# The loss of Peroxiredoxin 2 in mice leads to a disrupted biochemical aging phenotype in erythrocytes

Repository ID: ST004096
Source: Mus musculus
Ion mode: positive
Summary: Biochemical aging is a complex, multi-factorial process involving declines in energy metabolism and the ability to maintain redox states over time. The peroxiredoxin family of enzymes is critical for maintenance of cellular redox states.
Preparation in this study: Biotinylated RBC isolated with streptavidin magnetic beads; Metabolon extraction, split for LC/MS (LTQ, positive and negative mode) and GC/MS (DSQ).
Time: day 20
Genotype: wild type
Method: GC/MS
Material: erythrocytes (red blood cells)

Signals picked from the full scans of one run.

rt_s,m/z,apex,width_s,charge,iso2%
883,160.2,2.7e6,1,-,-
883,128.1,2.6e6,1,-,-
883,117.1,2.6e6,1,-,-
883,458.5,2.5e6,1,1,13
883,146.2,2.5e6,1,-,-
883,149.2,2.3e6,2,-,-
883,74.1,2.2e6,1,-,-
883,163.2,2.2e6,1,-,-
883,123.1,2.2e6,2,-,-
883,132.2,2.0e6,2,-,-
883,203.3,1.9e6,1,-,-
883,217.3,1.9e6,1,-,-
883,173.2,1.9e6,1,-,-
883,144.1,1.7e6,1,-,-
883,106.1,1.7e6,1,-,-
883,275.3,1.7e6,1,1,6
883,118.1,1.7e6,2,-,-
883,157.2,1.6e6,1,-,-
883,134.2,1.6e6,2,-,-
883,219.3,1.5e6,2,-,-
883,122.1,1.4e6,2,-,-
883,175.2,1.4e6,1,-,-
883,367.4,1.4e6,1,-,-
883,148.2,1.4e6,2,-,-
883,158.2,1.4e6,1,-,-
883,111.1,1.4e6,2,-,-
883,201.2,1.4e6,1,-,-
883,215.3,1.4e6,1,-,-
883,77.0,1.4e6,2,-,-
883,199.2,1.4e6,1,-,-
883,94.1,1.4e6,2,-,-
883,108.1,1.4e6,1,-,-
883,56.2,1.3e6,2,-,-
883,155.1,1.3e6,1,-,-
883,233.3,1.2e6,2,1,16
883,443.4,1.2e6,1,1,19
883,92.1,1.2e6,1,-,-
883,326.4,1.1e6,1,-,-
883,205.3,1.1e6,2,-,-
883,214.3,1.1e6,1,-,-
883,185.2,1.1e6,1,-,-
883,189.2,1.1e6,1,-,-
883,137.2,1.1e6,2,-,-
883,80.2,1.1e6,1,-,-
883,162.2,1.1e6,2,-,-
883,301.4,1.1e6,1,1,18
883,177.2,1.1e6,1,-,-
883,171.2,1.1e6,1,-,-
883,70.1,1.0e6,2,-,-
883,187.2,1.0e6,1,-,-
883,127.1,9.4e5,2,-,-
883,193.2,9.3e5,2,-,-
883,274.3,9.2e5,1,-,-
883,104.1,8.9e5,1,-,-
883,191.2,8.7e5,2,-,-
883,174.2,8.6e5,1,-,-
883,110.2,8.1e5,2,-,-
883,245.3,8.0e5,1,-,-
883,246.3,7.9e5,2,-,-
883,206.3,7.8e5,2,-,-
883,228.3,7.7e5,1,-,-
883,256.3,7.6e5,2,-,-
883,273.3,7.5e5,1,-,-
883,259.3,7.4e5,1,-,-
883,200.3,7.2e5,1,-,-
883,85.1,7.2e5,2,-,-
883,229.3,7.1e5,1,1,-
883,325.3,6.8e5,2,-,-
883,142.1,6.8e5,2,-,-
883,169.2,6.5e5,1,-,-
883,352.4,6.2e5,1,-,-
883,156.2,6.2e5,1,-,-
883,195.2,6.0e5,1,-,-
883,172.2,6.0e5,2,-,-
883,181.2,5.9e5,1,-,-
883,179.2,5.7e5,2,-,-
883,186.2,5.6e5,1,-,-
883,241.3,5.6e5,1,1,-
883,196.2,5.6e5,2,-,-
883,101.1,5.3e5,1,-,-
883,220.2,5.3e5,2,-,-
883,212.2,5.1e5,1,-,-
883,204.3,5.0e5,2,-,-
883,202.3,4.9e5,1,-,-
883,53.1,4.7e5,1,-,-
883,141.1,4.7e5,1,-,-
883,198.3,4.7e5,1,-,-
883,351.6,4.5e5,1,-,-
883,283.2,4.4e5,2,1,-
883,216.3,4.4e5,1,-,-
883,457.5,4.2e5,2,-,-
883,188.2,4.2e5,2,-,-
883,182.2,4.1e5,1,-,-
883,231.2,4.1e5,1,-,-
883,232.3,3.9e5,2,-,-
883,170.1,3.9e5,1,-,-
883,311.3,3.8e5,1,-,-
883,190.2,3.8e5,3,-,-
883,98.1,3.6e5,2,-,-
883,183.2,3.6e5,1,-,-
883,154.2,3.6e5,1,-,-
883,89.1,3.6e5,2,-,-
883,211.3,3.5e5,1,-,-
883,168.2,3.5e5,1,-,-
883,313.3,3.5e5,1,-,-
883,192.2,3.1e5,2,-,-
883,89.9,2.9e5,2,-,-
883,180.2,2.9e5,2,-,-
883,272.5,2.9e5,1,-,-
883,456.5,2.8e5,1,-,-
884,95.1,8.3e6,1,1,25
884,116.1,1.2e6,2,-,-
884,115.1,1.0e6,2,-,-
884,227.3,7.3e5,1,-,-
884,68.1,7.0e5,2,-,-
884,103.1,6.8e5,1,-,-
884,197.2,6.4e5,1,-,-
884,78.1,4.4e5,2,-,-
884,61.1,3.8e5,2,-,-
884,194.2,3.6e5,2,-,-
884,54.2,3.5e5,1,-,-
884,339.1,3.1e5,1,-,-
884,341.0,5.1e5,23,-,-
891,72.6,7.2e5,3,-,-
891,206.4,3.8e5,4,-,-
891,341.2,3.3e5,1,-,-
909,206.2,3.8e5,5,-,-
912,191.1,3.2e5,20,-,-
913,72.4,3.0e5,3,-,-
926,206.3,3.7e5,6,-,-
931,206.3,4.3e5,3,-,-
936,206.5,5.6e5,2,-,-
939,206.3,3.7e5,3,-,-
939,280.5,2.8e5,2,-,-
947,280.6,3.3e5,2,-,-
950,206.3,3.7e5,7,-,-
958,206.3,4.2e5,3,-,-
963,206.3,3.8e5,1,-,-
964,205.8,2.9e5,4,-,-
966,282.1,3.1e5,77,-,-
966,206.4,3.8e5,4,-,-
980,206.3,4.0e5,2,-,-
983,191.1,3.1e5,20,-,-
983,311.3,1.3e6,1,1,10
986,206.4,4.2e5,3,-,-
989,72.5,3.8e5,1,-,-
997,206.3,4.3e5,4,-,-
1009,72.3,3.4e5,1,-,-
1009,146.7,3.3e5,2,-,-
1018,206.2,3.6e5,2,-,-
1022,206.4,3.7e5,2,-,-
1027,206.5,7.3e5,2,-,-
1033,146.7,2.9e5,1,-,-
1042,72.7,7.6e5,1,-,-
1043,193.1,3.2e5,2,-,-
1045,206.3,3.6e5,3,-,-
1051,206.4,3.9e5,2,-,-
1062,96.0,2.9e5,4,-,-
1072,206.6,5.2e5,1,-,-
1081,206.2,3.5e5,2,-,-
